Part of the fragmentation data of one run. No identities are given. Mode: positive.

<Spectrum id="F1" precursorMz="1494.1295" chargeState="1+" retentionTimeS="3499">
<mz_array>605.578 606.559 607.553 746.608 747.586 748.552</mz_array>
<intensity_array>77.6 100.0 45.3 49.4 66.4 31.4</intensity_array>
</Spectrum>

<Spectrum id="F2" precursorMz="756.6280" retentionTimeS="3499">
<mz_array>366.275 390.242 391.297 392.333 576.699 613.607 614.592 615.584 697.511 738.613</mz_array>
<intensity_array>7.9 10.5 11.9 7.3 9.8 6.2 15.4 100.0 21.0 37.4</intensity_array>
</Spectrum>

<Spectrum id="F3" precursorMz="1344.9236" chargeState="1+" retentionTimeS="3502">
<mz_array>393.317 664.508 681.801 768.426 1042.120 1144.042 1212.937 1311.975 1326.386 1327.863</mz_array>
<intensity_array>15.7 26.3 21.8 14.9 18.9 17.2 16.4 17.6 16.7 100.0</intensity_array>
</Spectrum>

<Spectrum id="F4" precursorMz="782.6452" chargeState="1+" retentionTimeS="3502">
<mz_array>124.999 146.981 184.073 250.252 251.256 262.252 263.255 264.257 495.238</mz_array>
<intensity_array>6.9 4.0 100.0 6.3 3.6 22.3 21.9 7.2 2.2</intensity_array>
</Spectrum>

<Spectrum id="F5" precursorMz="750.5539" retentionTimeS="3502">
<mz_array>95.085 120.966 164.008 184.073 280.300 361.273 607.555 608.556 609.562 707.495</mz_array>
<intensity_array>5.8 5.7 11.7 16.6 5.5 9.7 41.3 25.3 100.0 15.8</intensity_array>
</Spectrum>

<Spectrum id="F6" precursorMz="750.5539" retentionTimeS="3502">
<mz_array>184.059 390.295 606.638 607.559 608.597 609.589 627.602 663.535 707.557 732.643</mz_array>
<intensity_array>3.8 6.4 11.4 30.2 53.7 100.0 3.7 9.1 55.2 7.8</intensity_array>
</Spectrum>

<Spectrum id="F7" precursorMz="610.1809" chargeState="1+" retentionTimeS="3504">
<mz_array>149.044 221.084 239.094 281.050 285.009 299.061 355.069 400.984 415.035 418.994</mz_array>
<intensity_array>23.8 36.3 17.3 18.2 46.7 24.4 100.0 13.9 9.4 9.0</intensity_array>
</Spectrum>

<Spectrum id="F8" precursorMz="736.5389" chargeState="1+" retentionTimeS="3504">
<mz_array>184.148 185.127 186.052 290.107 292.311 427.471 565.706 663.409 673.808 691.870</mz_array>
<intensity_array>100.0 14.2 8.8 10.4 31.7 10.5 8.9 52.5 11.8 20.9</intensity_array>
</Spectrum>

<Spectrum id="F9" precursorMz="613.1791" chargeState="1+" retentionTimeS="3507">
<mz_array>149.044 221.084 222.084 285.009 286.009 287.006 355.069 356.069 357.066 358.067</mz_array>
<intensity_array>36.0 37.1 21.6 28.6 28.0 29.4 41.5 82.8 100.0 97.7</intensity_array>
</Spectrum>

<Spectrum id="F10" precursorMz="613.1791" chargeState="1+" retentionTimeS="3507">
<mz_array>203.232 241.791 305.326 565.839 576.094 594.701 595.711 596.349</mz_array>
<intensity_array>11.0 2.8 7.1 5.3 8.6 100.0 83.6 4.8</intensity_array>
</Spectrum>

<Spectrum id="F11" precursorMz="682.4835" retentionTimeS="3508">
<mz_array>159.130 213.148 293.334 311.285 313.236 341.388 397.328 429.199 454.370 523.578</mz_array>
<intensity_array>27.5 44.5 80.8 21.9 50.8 20.5 100.0 84.4 93.8 56.1</intensity_array>
</Spectrum>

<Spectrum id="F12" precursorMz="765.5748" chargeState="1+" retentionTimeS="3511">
<mz_array>184.073 185.076 186.077 252.268 253.271 264.268 265.271 282.278 283.281 587.594</mz_array>
<intensity_array>12.3 4.1 3.4 11.1 5.0 100.0 55.4 10.7 5.5 3.9</intensity_array>
</Spectrum>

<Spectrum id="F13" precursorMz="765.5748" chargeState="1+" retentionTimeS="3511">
<mz_array>264.201 265.211 584.627 585.615 586.643 587.651 602.631 603.631 624.614 667.485</mz_array>
<intensity_array>43.7 19.3 39.7 100.0 7.0 10.1 17.2 38.5 8.3 7.2</intensity_array>
</Spectrum>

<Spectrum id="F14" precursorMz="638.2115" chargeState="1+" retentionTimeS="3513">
<mz_array>283.344 311.336 497.493 508.573 582.314 593.513 601.465 602.574 620.686 621.407</mz_array>
<intensity_array>15.1 6.8 4.1 5.5 6.9 4.2 3.6 6.0 100.0 3.6</intensity_array>
</Spectrum>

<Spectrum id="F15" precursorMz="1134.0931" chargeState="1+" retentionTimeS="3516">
<mz_array>418.207 481.525 483.264 499.353 500.255 877.728 884.811 1016.910 1045.917 1115.937</mz_array>
<intensity_array>53.9 90.8 100.0 75.1 69.8 58.8 52.9 76.7 59.6 53.2</intensity_array>
</Spectrum>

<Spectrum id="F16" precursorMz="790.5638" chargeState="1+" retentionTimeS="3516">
<mz_array>184.005 184.969 186.045 385.230 406.298 605.551 610.585 649.566 747.654 772.552</mz_array>
<intensity_array>67.7 20.2 7.5 34.2 100.0 56.7 5.5 17.4 17.8 33.3</intensity_array>
</Spectrum>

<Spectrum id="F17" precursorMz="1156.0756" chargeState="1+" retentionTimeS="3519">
<mz_array>413.370 505.399 533.430 588.465 589.627 590.595 697.561 862.949 887.811 1137.665</mz_array>
<intensity_array>19.0 29.7 18.5 36.7 100.0 92.0 19.0 22.7 21.3 30.7</intensity_array>
</Spectrum>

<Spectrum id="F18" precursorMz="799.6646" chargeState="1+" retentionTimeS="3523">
<mz_array>184.043 295.068 547.665 616.805 658.703 739.658 740.691 756.515 781.780 799.658</mz_array>
<intensity_array>10.4 18.4 14.0 15.7 29.7 11.4 55.5 51.9 29.9 100.0</intensity_array>
</Spectrum>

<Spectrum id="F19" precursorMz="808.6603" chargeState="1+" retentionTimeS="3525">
<mz_array>124.999 184.073 185.076 186.077 264.268</mz_array>
<intensity_array>3.2 100.0 16.5 11.9 8.1</intensity_array>
</Spectrum>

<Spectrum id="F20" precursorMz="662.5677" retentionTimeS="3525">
<mz_array>266.229 551.419 552.391 602.350 607.420 644.460</mz_array>
<intensity_array>3.6 3.8 5.4 6.6 100.0 7.2</intensity_array>
</Spectrum>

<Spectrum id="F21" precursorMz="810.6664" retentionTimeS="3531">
<mz_array>184.035 627.569 630.711 669.670 712.607 751.558 792.754</mz_array>
<intensity_array>17.2 16.3 3.6 8.2 2.4 100.0 12.4</intensity_array>
</Spectrum>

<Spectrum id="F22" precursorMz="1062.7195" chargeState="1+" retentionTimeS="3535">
<mz_array>411.081 412.149 424.154 479.208 486.212 498.368 641.536 814.543 890.833 1044.790</mz_array>
<intensity_array>13.4 32.9 100.0 13.1 25.4 17.0 27.8 12.7 15.9 92.9</intensity_array>
</Spectrum>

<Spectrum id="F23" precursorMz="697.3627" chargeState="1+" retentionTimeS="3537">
<mz_array>305.348 311.351 323.285 340.019 599.643 680.234</mz_array>
<intensity_array>16.2 5.6 100.0 25.9 2.5 89.2</intensity_array>
</Spectrum>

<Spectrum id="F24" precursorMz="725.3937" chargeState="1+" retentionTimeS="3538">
<mz_array>364.256 483.408 563.651 601.550 605.721 624.371 627.674 682.607 689.756 707.727</mz_array>
<intensity_array>29.6 21.3 43.2 21.7 16.3 19.9 100.0 28.1 17.9 22.3</intensity_array>
</Spectrum>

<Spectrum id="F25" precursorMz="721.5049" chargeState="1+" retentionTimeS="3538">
<mz_array>95.085 184.073 185.077 580.537</mz_array>
<intensity_array>3.7 100.0 7.3 35.9</intensity_array>
</Spectrum>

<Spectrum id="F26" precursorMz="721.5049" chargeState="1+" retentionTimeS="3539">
<mz_array>183.975 578.552 579.542 580.570 606.633 623.638 704.551</mz_array>
<intensity_array>9.6 3.8 12.6 100.0 4.6 3.0 2.5</intensity_array>
</Spectrum>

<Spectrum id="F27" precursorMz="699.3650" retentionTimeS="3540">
<mz_array>305.289 323.250 324.248 325.277 340.066 341.020 341.980 681.405 682.305 682.923</mz_array>
<intensity_array>16.2 68.4 27.7 41.7 12.6 5.4 16.5 23.5 100.0 4.1</intensity_array>
</Spectrum>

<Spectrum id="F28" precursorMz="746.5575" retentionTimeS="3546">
<mz_array>184.143 463.168 491.538 520.671 569.608 584.098 605.881 690.371 724.347</mz_array>
<intensity_array>100.0 33.4 81.3 36.6 20.7 23.4 90.3 24.5 23.8</intensity_array>
</Spectrum>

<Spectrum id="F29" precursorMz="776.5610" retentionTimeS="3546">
<mz_array>120.966 164.008 184.073 185.076 186.077 385.273 392.291 635.536 733.511</mz_array>
<intensity_array>2.2 6.3 100.0 10.3 4.7 13.1 3.0 2.9 9.2</intensity_array>
</Spectrum>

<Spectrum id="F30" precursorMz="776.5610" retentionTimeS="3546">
<mz_array>184.066 385.354 392.330 414.283 593.500 621.141 635.746 653.347 733.528 758.477</mz_array>
<intensity_array>49.4 81.1 100.0 11.9 16.1 12.9 17.6 17.1 64.4 16.1</intensity_array>
</Spectrum>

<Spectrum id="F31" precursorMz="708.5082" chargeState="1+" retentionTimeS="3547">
<mz_array>288.173 402.734 424.271 443.308 453.432 563.633 610.699 663.575 689.563 690.493</mz_array>
<intensity_array>42.9 24.9 21.3 64.3 20.9 76.1 27.4 100.0 36.4 22.0</intensity_array>
</Spectrum>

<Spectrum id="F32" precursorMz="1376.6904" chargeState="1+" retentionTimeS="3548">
<mz_array>596.795 724.382 771.795 1138.671 1236.042 1244.786 1333.388 1340.970 1357.794 1358.921</mz_array>
<intensity_array>35.0 41.0 37.7 32.8 41.7 42.3 43.7 44.9 67.9 100.0</intensity_array>
</Spectrum>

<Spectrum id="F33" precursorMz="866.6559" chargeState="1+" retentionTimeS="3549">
<mz_array>183.955 524.386 582.301 613.713 681.597 768.827 779.622 807.523 848.730</mz_array>
<intensity_array>100.0 2.4 3.9 2.3 5.8 2.9 2.8 2.1 3.0</intensity_array>
</Spectrum>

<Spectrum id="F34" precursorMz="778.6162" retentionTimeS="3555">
<mz_array>379.323 392.431 495.447 564.774 637.724 655.723 680.720 735.638 736.491 760.611</mz_array>
<intensity_array>15.1 22.4 4.0 4.6 19.3 13.5 6.5 100.0 5.8 11.2</intensity_array>
</Spectrum>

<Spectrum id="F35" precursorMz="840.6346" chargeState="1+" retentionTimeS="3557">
<mz_array>184.031 207.952 556.407 633.638 655.601 656.488 742.660 753.556 781.558 822.765</mz_array>
<intensity_array>100.0 6.9 2.4 5.7 95.2 6.2 7.5 5.7 2.5 3.2</intensity_array>
</Spectrum>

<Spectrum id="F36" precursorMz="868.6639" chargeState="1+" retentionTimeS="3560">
<mz_array>184.023 185.066 186.004 207.960 584.336 661.711 683.668 770.751 781.615 805.693</mz_array>
<intensity_array>100.0 28.9 8.9 10.1 9.7 10.9 17.5 6.0 12.5 7.9</intensity_array>
</Spectrum>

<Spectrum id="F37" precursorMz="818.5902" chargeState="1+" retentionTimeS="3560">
<mz_array>120.966 164.008 184.073 213.169 399.255 633.578 655.565 677.545 720.482 775.530</mz_array>
<intensity_array>31.8 54.5 100.0 4.3 4.7 13.8 31.4 80.2 6.5 6.4</intensity_array>
</Spectrum>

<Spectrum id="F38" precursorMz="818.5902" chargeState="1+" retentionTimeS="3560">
<mz_array>353.243 469.131 534.446 624.496 677.645 720.573 721.646 757.410 764.283 775.576</mz_array>
<intensity_array>4.7 3.9 7.3 3.9 42.1 14.5 9.5 4.4 13.3 100.0</intensity_array>
</Spectrum>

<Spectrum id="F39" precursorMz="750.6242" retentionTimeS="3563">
<mz_array>184.013 184.991 186.046 340.019 390.220 393.400 609.461 627.618 707.473 708.499</mz_array>
<intensity_array>100.0 26.2 12.6 5.6 5.0 4.3 8.2 7.3 9.1 7.8</intensity_array>
</Spectrum>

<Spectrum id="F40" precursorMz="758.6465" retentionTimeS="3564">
<mz_array>125.000 146.981 184.073 266.283 284.294 294.315 302.304 312.325 578.586</mz_array>
<intensity_array>2.9 3.2 100.0 4.8 10.3 16.2 2.2 3.9 31.3</intensity_array>
</Spectrum>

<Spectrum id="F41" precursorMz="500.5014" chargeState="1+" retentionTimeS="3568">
<mz_array>149.168 160.927 215.115 356.231 374.189 391.298 392.113 444.262 464.387 482.246</mz_array>
<intensity_array>12.6 73.2 58.5 72.4 100.0 38.9 29.3 88.5 54.8 55.9</intensity_array>
</Spectrum>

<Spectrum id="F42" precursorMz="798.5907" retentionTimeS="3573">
<mz_array>183.987 317.319 615.708 618.827 636.659 657.648 739.677 755.628 780.414 781.393</mz_array>
<intensity_array>40.8 19.6 25.9 100.0 26.6 60.7 52.8 97.6 33.6 19.7</intensity_array>
</Spectrum>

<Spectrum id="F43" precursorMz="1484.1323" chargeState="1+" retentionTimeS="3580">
<mz_array>389.433 392.332 563.577 639.611 686.804 704.667 762.684 780.603 954.969 1030.850</mz_array>
<intensity_array>10.0 22.8 9.1 10.8 4.3 21.9 4.0 100.0 11.0 13.0</intensity_array>
</Spectrum>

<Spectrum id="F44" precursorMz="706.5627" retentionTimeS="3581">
<mz_array>183.993 313.210 314.179 315.255 392.226 393.255 394.243 688.542 689.363</mz_array>
<intensity_array>2.9 15.4 19.6 9.0 60.4 100.0 68.7 41.0 2.1</intensity_array>
</Spectrum>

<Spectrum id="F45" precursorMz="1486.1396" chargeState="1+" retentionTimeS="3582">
<mz_array>389.292 392.298 393.311 704.571 705.580 706.590 780.632 781.634 782.606 1032.930</mz_array>
<intensity_array>14.2 34.3 21.8 11.0 18.2 10.7 54.1 100.0 59.3 16.7</intensity_array>
</Spectrum>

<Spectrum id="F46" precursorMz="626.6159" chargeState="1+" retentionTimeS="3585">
<mz_array>340.248 343.409 397.272 458.273 516.564 563.599 570.513 581.577 608.666 609.374</mz_array>
<intensity_array>18.3 12.6 8.2 7.9 10.5 48.6 20.4 60.2 100.0 27.3</intensity_array>
</Spectrum>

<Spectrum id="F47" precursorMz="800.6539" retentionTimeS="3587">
<mz_array>183.916 295.119 460.256 549.668 638.767 659.529 741.715 744.312 783.058 798.826</mz_array>
<intensity_array>100.0 8.1 8.0 6.0 8.0 6.8 16.3 6.2 8.6 13.0</intensity_array>
</Spectrum>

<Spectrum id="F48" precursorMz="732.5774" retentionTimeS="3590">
<mz_array>184.073 339.288 340.292 341.296 364.260 365.263 366.267 367.320 368.323 369.326</mz_array>
<intensity_array>100.0 5.6 10.9 5.3 8.6 10.5 8.2 39.8 73.9 47.3</intensity_array>
</Spectrum>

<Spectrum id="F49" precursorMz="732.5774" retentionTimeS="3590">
<mz_array>184.014 364.250 365.224 366.246 367.333 368.249 369.377 392.340 393.278 714.697</mz_array>
<intensity_array>31.2 57.9 100.0 45.1 14.7 25.9 15.3 15.3 20.1 37.6</intensity_array>
</Spectrum>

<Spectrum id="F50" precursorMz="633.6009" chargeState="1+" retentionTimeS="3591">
<mz_array>201.036 265.243 267.224 275.277 293.239 349.340 351.724 559.539 603.636 615.660</mz_array>
<intensity_array>14.2 33.3 18.5 35.7 100.0 29.9 15.2 27.6 16.2 96.1</intensity_array>
</Spectrum>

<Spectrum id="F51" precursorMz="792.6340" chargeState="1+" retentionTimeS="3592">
<mz_array>184.016 185.025 185.984 612.737 630.693 651.558</mz_array>
<intensity_array>100.0 28.7 14.1 2.1 2.3 49.1</intensity_array>
</Spectrum>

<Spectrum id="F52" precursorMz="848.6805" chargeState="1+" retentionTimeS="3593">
<mz_array>167.979 172.868 184.073 285.941 374.432 385.048 835.698</mz_array>
<intensity_array>4.2 2.2 100.0 2.3 2.1 2.2 2.3</intensity_array>
</Spectrum>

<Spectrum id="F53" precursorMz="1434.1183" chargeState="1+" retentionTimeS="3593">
<mz_array>364.308 367.288 392.334 563.612 704.588 730.594 926.958 980.965 1294.873 1415.863</mz_array>
<intensity_array>21.9 16.3 31.8 8.7 53.6 100.0 20.0 27.4 6.8 13.5</intensity_array>
</Spectrum>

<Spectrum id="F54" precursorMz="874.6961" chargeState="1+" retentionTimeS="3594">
<mz_array>333.096 436.333 689.575 754.951 787.518 794.159 814.131 815.563 831.630 856.745</mz_array>
<intensity_array>20.8 35.3 38.2 29.3 100.0 20.2 63.8 48.6 19.1 38.6</intensity_array>
</Spectrum>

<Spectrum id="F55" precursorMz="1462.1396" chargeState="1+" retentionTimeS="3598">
<mz_array>364.214 392.268 393.329 590.705 730.574 731.646 732.593 954.925 981.916 982.866</mz_array>
<intensity_array>11.5 18.2 13.2 11.9 54.5 100.0 51.7 11.9 10.0 9.4</intensity_array>
</Spectrum>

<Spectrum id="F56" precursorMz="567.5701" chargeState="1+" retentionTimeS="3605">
<mz_array>281.260 282.242 283.249 300.297 309.322 310.256 311.275 328.383 329.300 549.628</mz_array>
<intensity_array>52.7 88.4 40.4 29.9 49.9 100.0 78.2 40.9 21.5 20.5</intensity_array>
</Spectrum>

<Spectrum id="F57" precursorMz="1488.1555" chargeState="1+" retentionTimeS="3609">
<mz_array>390.341 391.312 392.450 730.623 731.586 732.647 756.752 757.721 758.636 981.030</mz_array>
<intensity_array>32.0 34.4 36.7 30.6 55.2 42.0 74.8 100.0 45.0 28.8</intensity_array>
</Spectrum>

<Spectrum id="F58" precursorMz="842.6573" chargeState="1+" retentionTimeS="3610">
<mz_array>183.959 367.216 659.564 783.484 784.813 825.630</mz_array>
<intensity_array>100.0 2.6 2.7 5.5 2.4 4.0</intensity_array>
</Spectrum>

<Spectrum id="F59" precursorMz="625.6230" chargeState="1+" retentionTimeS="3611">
<mz_array>339.366 341.257 359.290 367.341 369.204 533.660 567.690 569.435 589.566 607.806</mz_array>
<intensity_array>100.0 8.1 7.7 7.8 11.8 12.5 78.2 14.6 16.9 34.8</intensity_array>
</Spectrum>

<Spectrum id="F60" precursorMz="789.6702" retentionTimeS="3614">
<mz_array>184.080 185.062 186.070 454.466 557.436 666.347 771.751</mz_array>
<intensity_array>100.0 19.3 4.5 4.9 4.8 7.6 16.3</intensity_array>
</Spectrum>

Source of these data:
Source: Mus musculus
Instrument: LTQ Orbitrap Velos
Preparation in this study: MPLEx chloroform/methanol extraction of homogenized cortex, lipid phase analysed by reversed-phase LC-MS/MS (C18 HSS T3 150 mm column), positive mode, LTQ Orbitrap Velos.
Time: 6 days
Strain: C57BL/6J
Method: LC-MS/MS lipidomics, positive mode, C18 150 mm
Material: brain cortex
Treatment: West Nile virus E218A mutant
Extract: MPLEx chloroform/methanol, lipid phase
Study: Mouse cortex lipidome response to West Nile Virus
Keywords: omics, lipidomics, WNV
MassIVE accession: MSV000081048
